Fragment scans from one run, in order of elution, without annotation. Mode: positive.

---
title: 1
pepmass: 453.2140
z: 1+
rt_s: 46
MZ: [64.978, 112.046, 117.138, 123.041, 182.155, 185.958, 210.147, 277.230, 326.278, 327.261, 336.224, 435.330, 453.212]
height: [140, 97, 84, 44, 53, 88, 229, 131, 76, 34, 137, 69, 1000]

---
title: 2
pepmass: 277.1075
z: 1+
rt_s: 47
MZ: [64.976, 104.989, 140.071, 277.104]
height: [216, 103, 32, 1000]

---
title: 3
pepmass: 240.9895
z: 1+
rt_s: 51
MZ: [82.067, 98.975]
height: [70, 1000]

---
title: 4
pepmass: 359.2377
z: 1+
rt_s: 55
MZ: [113.061, 145.050, 212.936, 216.946, 256.963, 279.930, 318.947, 350.230, 359.233]
height: [56, 47, 32, 105, 58, 55, 67, 100, 1000]

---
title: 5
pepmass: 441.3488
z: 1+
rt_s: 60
MZ: [84.080, 170.152, 198.150, 201.124, 210.149, 293.185, 297.251, 298.947, 337.208, 354.235, 358.885, 358.962, 424.327, 441.345]
height: [118, 171, 84, 181, 175, 218, 74, 68, 446, 184, 67, 72, 110, 1000]

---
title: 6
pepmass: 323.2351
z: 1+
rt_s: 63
MZ: [109.102, 128.073, 187.052, 199.147, 305.220]
height: [865, 1000, 208, 493, 687]

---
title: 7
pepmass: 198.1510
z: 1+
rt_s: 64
MZ: [70.048, 83.051, 84.062, 85.068, 98.961, 110.042, 111.073, 112.078, 124.075, 140.073]
height: [65, 104, 122, 95, 41, 47, 67, 677, 60, 1000]

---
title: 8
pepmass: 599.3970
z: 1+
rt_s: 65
MZ: [85.085, 102.091, 184.165, 210.154, 211.141, 216.122, 242.136, 298.204, 345.236, 385.263, 467.347, 499.304, 519.821, 538.837, 581.393, 584.253, 599.390]
height: [60, 257, 92, 38, 126, 181, 61, 336, 38, 64, 100, 57, 76, 86, 24, 42, 1000]

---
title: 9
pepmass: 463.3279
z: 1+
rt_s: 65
MZ: [134.119, 228.159, 380.956, 403.035, 463.327]
height: [88, 179, 88, 51, 1000]

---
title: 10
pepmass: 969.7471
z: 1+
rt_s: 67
MZ: [85.028, 290.231, 291.236, 292.239, 548.287, 679.361, 825.635, 861.114, 969.740]
height: [130, 15, 1000, 37, 15, 41, 13, 20, 228]

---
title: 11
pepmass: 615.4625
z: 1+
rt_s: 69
MZ: [86.098, 91.054, 165.132, 190.040, 233.163, 313.218, 324.998, 325.228, 326.232, 369.698, 469.301, 469.687, 469.808, 470.307]
height: [129, 31, 24, 39, 20, 24, 19, 1000, 137, 54, 17, 33, 29, 24]

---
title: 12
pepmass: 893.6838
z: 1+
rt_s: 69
MZ: [251.123, 267.098, 313.219, 407.728, 460.058, 603.446, 604.452, 605.689, 833.859, 835.576]
height: [181, 140, 820, 249, 46, 1000, 145, 62, 80, 18]

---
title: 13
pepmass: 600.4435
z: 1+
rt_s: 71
MZ: [85.032, 103.128, 165.096, 207.104, 216.948, 238.154, 247.156, 251.122, 258.161, 279.163, 309.708, 310.210, 310.711, 310.875, 311.213, 425.992, 431.188, 453.088, 455.826, 582.800, 593.014, 596.885]
height: [22, 25, 67, 197, 46, 70, 55, 18, 36, 171, 41, 1000, 75, 56, 125, 20, 26, 50, 15, 34, 14, 19]

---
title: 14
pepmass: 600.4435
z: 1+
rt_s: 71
MZ: [251.126, 310.209, 310.712, 329.191, 331.268, 383.258, 383.768, 429.112, 455.326, 455.827, 456.064, 456.321, 465.222, 523.895, 558.813, 600.440]
height: [104, 911, 438, 48, 52, 64, 40, 41, 1000, 492, 14, 289, 30, 41, 26, 195]

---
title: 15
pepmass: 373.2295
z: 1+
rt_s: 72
MZ: [139.028, 167.019, 216.948, 254.892, 301.896]
height: [38, 1000, 169, 136, 221]

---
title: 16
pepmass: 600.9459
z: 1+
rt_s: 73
MZ: [99.043, 165.094, 176.058, 183.065, 207.101, 238.148, 267.088, 279.162, 291.235, 310.210, 310.714, 415.879, 440.207, 455.828, 473.293, 546.817, 597.888]
height: [49, 297, 82, 63, 126, 212, 124, 448, 128, 1000, 561, 26, 70, 150, 66, 80, 60]

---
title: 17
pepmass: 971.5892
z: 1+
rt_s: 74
MZ: [291.235, 292.199, 292.241, 313.210, 389.122, 391.125, 392.185, 681.352, 682.412, 838.066]
height: [1000, 44, 219, 60, 163, 339, 28, 677, 103, 26]

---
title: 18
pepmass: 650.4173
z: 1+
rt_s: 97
MZ: [86.095, 87.043, 123.080, 298.202, 298.324, 324.014, 436.290, 463.126, 516.303, 550.315, 570.226, 650.414]
height: [155, 99, 284, 449, 32, 46, 94, 57, 99, 46, 124, 1000]

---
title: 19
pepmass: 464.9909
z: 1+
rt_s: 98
MZ: [139.049, 139.073, 197.073, 306.995, 424.887, 447.254, 464.985]
height: [232, 169, 101, 171, 74, 175, 1000]

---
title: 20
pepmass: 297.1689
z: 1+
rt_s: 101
MZ: [98.976, 152.080, 256.966, 267.147]
height: [404, 45, 1000, 334]

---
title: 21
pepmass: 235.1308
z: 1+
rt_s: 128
MZ: [71.048, 82.066, 91.053, 94.064, 98.973, 120.044, 177.129, 190.083, 192.878]
height: [259, 252, 225, 115, 441, 232, 129, 1000, 480]

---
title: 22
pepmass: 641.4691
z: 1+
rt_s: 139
MZ: [265.103, 444.920, 468.223, 623.161, 624.161, 641.461]
height: [122, 92, 71, 134, 45, 1000]

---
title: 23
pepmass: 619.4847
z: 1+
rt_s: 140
MZ: [97.064, 100.112, 132.092, 140.075, 197.077, 209.079, 209.165, 249.225, 311.148, 336.220, 358.274, 393.315, 441.183, 476.797, 493.426, 502.360, 516.282, 601.379, 601.462, 619.479]
height: [115, 126, 48, 82, 50, 221, 72, 69, 57, 23, 22, 12, 51, 46, 30, 33, 89, 64, 213, 1000]

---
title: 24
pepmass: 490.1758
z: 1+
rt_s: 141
MZ: [105.032, 123.079, 310.930, 428.098, 429.111, 473.142, 474.145]
height: [56, 210, 110, 50, 101, 1000, 449]

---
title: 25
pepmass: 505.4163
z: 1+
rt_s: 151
MZ: [99.079, 103.010, 109.063, 127.073, 130.159, 352.141, 392.245, 427.229, 505.416]
height: [246, 128, 188, 90, 1000, 35, 135, 157, 190]

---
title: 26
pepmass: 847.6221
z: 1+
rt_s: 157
MZ: [237.071, 359.208, 417.245, 435.302, 436.306, 847.614]
height: [14, 9, 11, 836, 68, 1000]

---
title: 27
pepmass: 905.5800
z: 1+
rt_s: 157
MZ: [123.090, 358.281, 417.244, 435.312, 457.281, 492.201, 493.173, 493.259, 494.259, 495.260, 511.313, 699.175, 846.112, 869.595, 870.597, 871.488, 885.543, 886.055, 905.571]
height: [54, 74, 61, 18, 23, 45, 27, 1000, 36, 58, 33, 22, 59, 285, 54, 12, 34, 13, 747]

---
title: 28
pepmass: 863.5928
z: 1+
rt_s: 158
MZ: [120.078, 139.073, 155.108, 187.082, 450.264, 451.275, 451.343, 452.188, 452.279, 863.581]
height: [76, 49, 29, 26, 15, 1000, 24, 15, 137, 549]

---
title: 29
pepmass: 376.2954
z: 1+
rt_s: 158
MZ: [81.069, 83.083, 86.102, 105.032, 106.078, 111.110, 121.100, 150.135, 162.136, 163.142, 176.149, 189.154, 193.117, 209.134, 209.153, 227.141, 231.202, 233.220, 239.177, 245.152, 245.218, 274.193, 300.344, 313.215, 323.268, 341.278, 358.282, 359.289]
height: [30, 27, 18, 21, 18, 33, 20, 18, 35, 32, 19, 19, 34, 25, 29, 50, 23, 18, 19, 74, 28, 28, 19, 19, 62, 105, 63, 1000]

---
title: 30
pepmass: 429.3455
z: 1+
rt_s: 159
MZ: [245.153, 246.160, 323.268, 340.270, 341.278, 358.282, 359.288, 376.292, 377.298, 395.306]
height: [14, 11, 25, 19, 38, 264, 1000, 33, 704, 25]

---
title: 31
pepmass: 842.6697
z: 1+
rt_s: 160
MZ: [313.210, 358.279, 359.287, 377.301, 378.300, 395.315, 414.328, 427.222, 429.201, 430.219, 430.347, 431.352, 432.351, 456.223, 807.640, 808.639, 825.634, 826.630]
height: [119, 131, 323, 881, 86, 198, 67, 106, 82, 87, 888, 36, 79, 118, 68, 37, 1000, 275]

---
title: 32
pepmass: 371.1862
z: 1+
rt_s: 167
MZ: [73.027, 121.100, 137.093, 174.065, 177.110, 211.135, 240.193, 269.264, 271.110, 371.185]
height: [254, 302, 172, 237, 56, 529, 100, 111, 74, 1000]

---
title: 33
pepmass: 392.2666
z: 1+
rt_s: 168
MZ: [85.027, 109.066, 119.085, 137.095, 149.060, 276.233, 308.197, 309.187, 339.243, 346.206, 361.216, 374.240, 375.242, 376.257, 392.261]
height: [72, 185, 79, 91, 172, 57, 669, 113, 44, 84, 65, 591, 201, 56, 1000]

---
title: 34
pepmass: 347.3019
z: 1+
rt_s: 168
MZ: [85.028, 95.085, 110.104, 183.170, 209.079, 229.121, 285.215, 303.228, 347.299]
height: [634, 134, 385, 154, 148, 137, 54, 149, 1000]

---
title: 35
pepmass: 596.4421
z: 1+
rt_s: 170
MZ: [89.061, 133.085, 135.119, 136.060, 149.131, 159.082, 177.115, 195.122, 221.140, 239.149, 265.146, 283.173, 293.153, 327.201, 371.224, 374.977, 405.167, 490.029, 490.120, 555.031, 561.180, 578.347, 596.441]
height: [274, 571, 84, 188, 112, 121, 126, 381, 287, 491, 45, 434, 320, 1000, 130, 64, 169, 592, 44, 83, 98, 101, 514]

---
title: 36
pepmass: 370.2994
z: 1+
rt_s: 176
MZ: [60.056, 60.082, 85.029, 101.059, 152.036, 191.178, 218.163, 227.128, 261.222, 265.123, 303.117, 352.234, 370.298]
height: [168, 288, 351, 49, 58, 41, 122, 60, 116, 105, 72, 66, 1000]

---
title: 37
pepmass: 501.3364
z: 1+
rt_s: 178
MZ: [153.054, 153.088, 188.157, 190.181, 240.271, 250.252, 268.261, 272.260, 283.173, 286.275, 287.279, 329.317, 343.130, 358.143, 360.313, 361.313, 429.022, 440.278, 441.279, 458.291, 461.025, 483.315, 501.331]
height: [62, 30, 29, 42, 78, 18, 42, 178, 87, 105, 23, 30, 118, 61, 997, 182, 56, 541, 103, 169, 62, 83, 1000]

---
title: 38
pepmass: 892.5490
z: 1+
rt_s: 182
MZ: [89.058, 245.134, 373.205, 401.220, 575.327, 681.285, 739.458, 819.375, 874.528, 875.515, 892.539]
height: [131, 102, 77, 88, 34, 38, 34, 109, 56, 57, 1000]

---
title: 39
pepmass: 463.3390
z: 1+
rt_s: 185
MZ: [79.056, 133.088, 136.109, 140.051, 163.145, 279.139, 299.965, 335.229, 364.314, 366.327, 382.076, 447.165, 463.333]
height: [134, 120, 136, 139, 53, 96, 29, 27, 115, 36, 62, 34, 1000]

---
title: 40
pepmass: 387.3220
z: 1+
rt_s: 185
MZ: [87.110, 91.054, 145.104, 163.145, 187.148, 254.244, 265.182, 296.331]
height: [79, 699, 41, 146, 227, 95, 212, 1000]

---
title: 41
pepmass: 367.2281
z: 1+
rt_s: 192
MZ: [71.085, 109.064, 171.116, 196.126, 267.176, 279.195, 293.210, 331.269, 349.271, 350.281, 367.228]
height: [84, 150, 73, 52, 226, 136, 49, 72, 552, 280, 1000]

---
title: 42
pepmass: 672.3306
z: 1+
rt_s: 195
MZ: [86.097, 104.107, 179.128, 262.079, 357.202, 509.203, 531.244, 532.252, 590.323, 591.325, 591.861, 612.304, 613.302, 636.162, 654.295, 655.486, 672.323]
height: [12, 49, 11, 12, 11, 46, 131, 40, 1000, 129, 26, 72, 10, 20, 13, 12, 20]

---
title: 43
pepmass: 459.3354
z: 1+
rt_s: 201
MZ: [123.039, 210.120, 237.107, 316.182, 459.331]
height: [100, 58, 119, 29, 1000]

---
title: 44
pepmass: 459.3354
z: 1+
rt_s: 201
MZ: [76.075, 123.041, 166.092, 214.114, 320.221, 377.169, 441.333, 442.163]
height: [1000, 199, 616, 447, 337, 319, 146, 105]

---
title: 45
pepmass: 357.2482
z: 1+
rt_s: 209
MZ: [81.067, 93.067, 107.084, 121.101, 133.061, 135.079, 148.084, 150.132, 157.099, 159.124, 161.130, 171.116, 177.089, 179.107, 185.099, 195.096, 205.117, 207.103, 223.148, 229.161, 232.127, 265.104, 273.184, 273.230, 325.163, 340.294]
height: [130, 338, 765, 187, 442, 146, 337, 122, 833, 163, 141, 391, 494, 146, 532, 146, 534, 129, 630, 316, 424, 177, 1000, 138, 355, 123]

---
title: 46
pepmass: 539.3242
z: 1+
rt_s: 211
MZ: [86.095, 136.086, 209.113, 249.129, 281.173, 282.181, 283.169, 360.207, 455.078, 476.310, 479.340, 489.057, 521.303, 539.319]
height: [83, 12, 45, 127, 95, 46, 123, 18, 57, 21, 40, 46, 17, 1000]

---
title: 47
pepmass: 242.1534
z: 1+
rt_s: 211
MZ: [84.088, 95.016, 112.048, 114.069, 173.130, 242.149]
height: [85, 43, 127, 173, 117, 1000]

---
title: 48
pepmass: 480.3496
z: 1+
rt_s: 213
MZ: [73.064, 86.094, 104.107, 127.039, 127.109, 150.041, 173.093, 184.072, 207.034, 208.034, 223.065, 224.064, 248.167, 270.318, 281.051, 282.049, 297.081, 298.082, 355.068, 356.069, 371.101, 372.100, 399.247, 420.243, 429.088, 445.124, 463.217, 480.345]
height: [56, 63, 552, 83, 53, 36, 99, 114, 219, 81, 688, 70, 44, 54, 447, 148, 341, 125, 157, 103, 242, 181, 122, 57, 69, 47, 69, 1000]

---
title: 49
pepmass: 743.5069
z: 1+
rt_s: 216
MZ: [86.098, 104.105, 105.112, 125.060, 129.053, 184.072, 222.147, 354.244, 437.205, 459.248, 518.322, 519.334, 540.292, 664.455, 685.347]
height: [98, 220, 218, 55, 51, 113, 201, 64, 466, 477, 1000, 33, 96, 16, 31]

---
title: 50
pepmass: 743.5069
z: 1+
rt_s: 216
MZ: [104.106, 437.207, 438.203, 459.390, 499.303, 518.326, 519.324, 540.303]
height: [83, 269, 48, 134, 30, 1000, 192, 89]

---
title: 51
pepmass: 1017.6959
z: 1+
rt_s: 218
MZ: [71.072, 83.048, 104.108, 184.073, 419.232, 478.329, 496.018, 496.338, 497.343, 498.007, 504.342, 510.352, 518.325, 519.322, 520.367, 521.328, 522.357, 523.360, 531.308, 536.373, 544.339, 545.336, 599.444, 625.455, 1015.659, 1017.688]
height: [49, 33, 102, 287, 11, 26, 15, 240, 29, 8, 15, 17, 34, 31, 6, 8, 298, 49, 39, 15, 13, 8, 11, 36, 8, 1000]

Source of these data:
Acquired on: 6560 Q-TOF LC/MS
Study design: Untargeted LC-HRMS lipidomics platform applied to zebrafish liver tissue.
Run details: run type: pooled QC
Title: Lipidomics of zebrafish liver tissues
